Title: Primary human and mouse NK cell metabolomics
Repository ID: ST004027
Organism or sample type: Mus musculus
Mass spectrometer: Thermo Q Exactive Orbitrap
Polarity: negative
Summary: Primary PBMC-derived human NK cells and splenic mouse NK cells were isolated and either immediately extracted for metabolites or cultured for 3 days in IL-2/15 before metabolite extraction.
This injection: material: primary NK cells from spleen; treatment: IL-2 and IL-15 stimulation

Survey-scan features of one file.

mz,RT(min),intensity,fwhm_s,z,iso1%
184.952,8.44,2.9e4,113,-,-
375.950,8.44,2.3e4,13,-,-
101.056,8.44,1.8e4,48,-,-
278.043,8.44,1.5e4,16,-,-
139.075,8.44,1.4e4,174,-,-
209.975,8.44,1.2e4,20,-,-
224.092,8.44,1.2e4,57,-,-
185.030,8.44,8.4e3,18,-,-
305.011,8.48,1.7e4,11,-,-
99.044,8.48,1.5e4,32,-,-
186.077,8.48,1.0e4,38,-,-
574.525,8.48,8.8e3,18,-,-
342.134,8.52,1.3e4,18,-,-
153.027,8.52,1.2e4,16,-,-
211.134,8.52,1.1e4,97,-,-
147.011,8.52,8.8e3,43,-,-
317.139,8.52,7.5e3,23,-,-
653.051,8.56,2.3e4,27,-,-
266.010,8.56,1.5e4,23,-,-
208.097,8.56,1.1e4,39,-,-
269.140,8.56,1.1e4,14,-,-
331.000,8.56,1.0e4,19,-,-
182.931,8.60,1.5e4,43,-,-
425.136,8.60,1.5e4,16,-,-
246.981,8.60,1.4e4,34,-,-
421.169,8.60,1.3e4,32,-,-
184.097,8.60,9.5e3,23,-,-
574.022,8.64,4.6e4,23,-,-
110.071,8.64,1.4e4,108,-,-
329.288,8.64,1.1e4,9,-,-
149.060,8.64,9.5e3,21,-,-
255.087,8.64,8.5e3,14,-,-
278.000,8.67,4.0e4,16,-,-
236.030,8.67,2.2e4,16,-,-
218.067,8.67,1.3e4,12,-,-
261.150,8.67,1.0e4,39,-,-
304.061,8.67,1.0e4,9,-,-
537.211,8.67,7.1e3,12,-,-
272.089,8.71,2.9e4,16,-,-
321.087,8.71,1.8e4,14,-,-
388.014,8.71,1.7e4,9,-,-
307.115,8.71,1.2e4,14,-,-
166.957,8.71,1.1e4,16,-,-
269.103,8.71,9.8e3,69,-,-
277.093,8.71,9.1e3,49,-,-
184.967,8.75,4.5e4,43,-,-
328.058,8.75,4.1e4,19,-,-
152.534,8.75,4.1e4,14,-,-
74.024,8.75,2.7e4,19,-,-
344.032,8.75,1.8e4,12,-,-
301.129,8.75,1.2e4,120,-,-
318.164,8.75,1.1e4,30,-,-
239.092,8.75,8.7e3,16,-,-
100.003,8.79,2.1e4,30,-,-
101.009,8.79,1.7e4,80,-,-
255.196,8.79,1.3e4,27,-,-
78.958,8.79,8.9e3,23,-,-
162.048,8.79,8.7e3,32,-,-
94.976,8.83,2.0e4,13,-,-
543.523,8.83,1.9e4,70,-,-
159.029,8.83,1.5e4,111,-,-
287.114,8.83,1.3e4,90,-,-
490.874,8.83,1.2e4,85,-,-
243.160,8.83,1.2e4,155,-,-
305.160,8.83,1.0e4,34,-,-
183.066,8.83,1.0e4,44,-,-
112.039,8.83,1.0e4,20,-,-
136.039,8.83,7.7e3,25,-,-
412.986,8.87,4.0e4,250,-,-
152.011,8.87,3.9e4,16,-,-
329.112,8.87,3.2e4,13,-,-
189.040,8.87,3.2e4,32,-,-
165.011,8.87,2.8e4,54,-,-
351.094,8.87,2.1e4,9,-,-
188.056,8.87,1.9e4,18,-,-
174.088,8.87,1.6e4,14,-,-
317.197,8.87,1.3e4,42,-,-
201.040,8.87,1.1e4,23,-,-
128.071,8.87,9.4e3,45,-,-
165.076,8.87,9.4e3,37,-,-
289.166,8.87,9.2e3,57,-,-
101.087,8.87,8.4e3,30,-,-
605.021,8.91,3.8e4,30,-,-
512.523,8.91,2.6e4,35,-,-
208.020,8.91,2.4e4,16,-,-
147.042,8.91,2.0e4,13,-,-
323.135,8.91,1.6e4,103,-,-
211.097,8.91,1.0e4,25,-,-
288.058,8.91,1.0e4,18,-,-
184.001,8.94,4.0e4,18,-,-
293.099,8.94,2.4e4,11,-,-
165.026,8.94,2.4e4,78,-,-
203.056,8.94,2.0e4,83,-,-
186.025,8.94,2.0e4,18,-,-
208.046,8.94,1.9e4,9,-,-
242.220,8.94,1.4e4,206,-,-
71.013,8.94,1.2e4,65,-,-
614.034,8.94,1.0e4,23,-,-
138.987,8.94,9.5e3,172,-,-
164.961,8.94,9.0e3,32,-,-
317.124,8.94,8.9e3,25,-,-
236.105,8.94,7.7e3,54,-,-
221.066,8.97,3.4e4,84,-,-
379.115,8.97,1.9e4,18,-,-
165.024,8.97,1.8e4,44,-,-
249.149,8.97,1.5e4,56,-,-
357.192,8.97,1.2e4,53,-,-
556.995,8.97,1.2e4,20,-,-
331.055,8.97,1.1e4,11,-,-
114.935,8.97,1.0e4,30,-,-
220.146,8.97,9.6e3,34,-,-
337.063,8.97,9.2e3,9,-,-
359.208,8.97,8.7e3,20,-,-
653.051,9.01,2.7e4,22,-,-
175.024,9.01,1.0e4,11,-,-
272.883,9.01,9.0e3,23,-,-
185.111,9.01,7.8e3,11,-,-
345.155,9.01,7.6e3,15,-,-
301.066,9.05,3.5e4,9,-,-
217.071,9.05,3.1e4,151,-,-
182.897,9.05,2.4e4,25,-,-
98.978,9.05,1.7e4,184,-,-
94.983,9.09,2.0e4,18,-,-
297.243,9.09,9.2e3,12,-,-
111.044,9.09,7.3e3,18,-,-
365.100,9.13,2.2e4,17,-,-
216.012,9.13,1.9e4,19,-,-
267.072,9.13,1.4e4,18,-,-
260.129,9.13,1.2e4,27,-,-
125.096,9.13,9.3e3,58,-,-
371.998,9.13,7.5e3,26,-,-
99.009,9.17,3.6e4,74,-,-
169.985,9.17,3.5e4,14,-,-
115.003,9.17,2.7e4,17,-,-
653.047,9.17,2.6e4,63,-,-
300.049,9.17,1.7e4,26,-,-
194.030,9.17,1.7e4,17,-,-
133.026,9.17,1.6e4,14,-,-
265.068,9.17,1.6e4,12,-,-
127.075,9.17,1.4e4,58,-,-
303.145,9.17,9.8e3,17,-,-
209.978,9.17,8.5e3,12,-,-
121.040,9.17,8.2e3,19,-,-
169.123,9.17,5.8e3,14,-,-
132.024,9.21,2.6e4,14,-,-
194.004,9.21,2.4e4,17,-,-
99.009,9.21,2.3e4,7,-,-
172.009,9.21,1.6e4,14,-,-
365.021,9.21,1.5e4,38,-,-
383.973,9.21,1.1e4,14,-,-
220.147,9.21,1.1e4,53,-,-
205.159,9.21,1.1e4,19,-,-
100.039,9.21,9.3e3,23,-,-
191.092,9.25,1.3e4,148,-,-
675.536,9.25,1.2e4,26,-,-
88.003,9.25,1.1e4,26,-,-
143.034,9.29,4.8e4,15,-,-
98.979,9.29,1.4e4,17,-,-
162.947,9.29,1.3e4,15,-,-
556.996,9.29,8.2e3,10,-,-
211.108,9.33,8.0e3,15,-,-
488.876,9.33,7.3e3,10,-,-
214.189,9.33,6.5e3,26,-,-
123.996,9.37,3.4e4,172,-,-
171.006,9.37,2.2e4,15,-,-
366.035,9.37,1.1e4,70,-,-
206.976,9.37,7.7e3,20,-,-
329.288,9.37,7.3e3,19,-,-
310.902,9.41,3.1e4,70,-,-
352.997,9.41,2.1e4,12,-,-
421.169,9.41,1.3e4,135,-,-
298.914,9.41,9.8e3,17,-,-
176.064,9.41,9.6e3,40,-,-
237.950,9.41,9.3e3,12,-,-
275.935,9.41,8.9e3,19,-,-
184.984,9.41,8.8e3,45,-,-
338.984,9.46,3.5e4,80,-,-
134.972,9.46,1.8e4,103,-,-
101.063,9.46,1.6e4,17,-,-
258.921,9.46,1.2e4,45,-,-
255.196,9.46,9.9e3,22,-,-
153.091,9.46,8.7e3,17,-,-
336.898,9.49,2.3e4,29,-,-
219.050,9.49,1.1e4,68,-,-
181.014,9.49,6.9e3,16,-,-
210.028,9.53,3.0e4,12,-,-
168.990,9.53,2.1e4,18,-,-
182.977,9.53,1.8e4,24,-,-
101.056,9.53,1.6e4,38,-,-
257.139,9.53,1.4e4,43,-,-
100.039,9.53,1.2e4,63,-,-
333.192,9.53,1.2e4,133,-,-
205.053,9.53,1.1e4,28,-,-
283.119,9.53,8.7e3,28,-,-
257.239,9.53,8.5e3,90,-,-
264.161,9.53,8.4e3,16,-,-
104.042,9.53,7.2e3,16,-,-
239.016,9.57,2.2e4,23,-,-
94.976,9.57,2.0e4,50,-,-
261.000,9.57,1.5e4,58,-,-
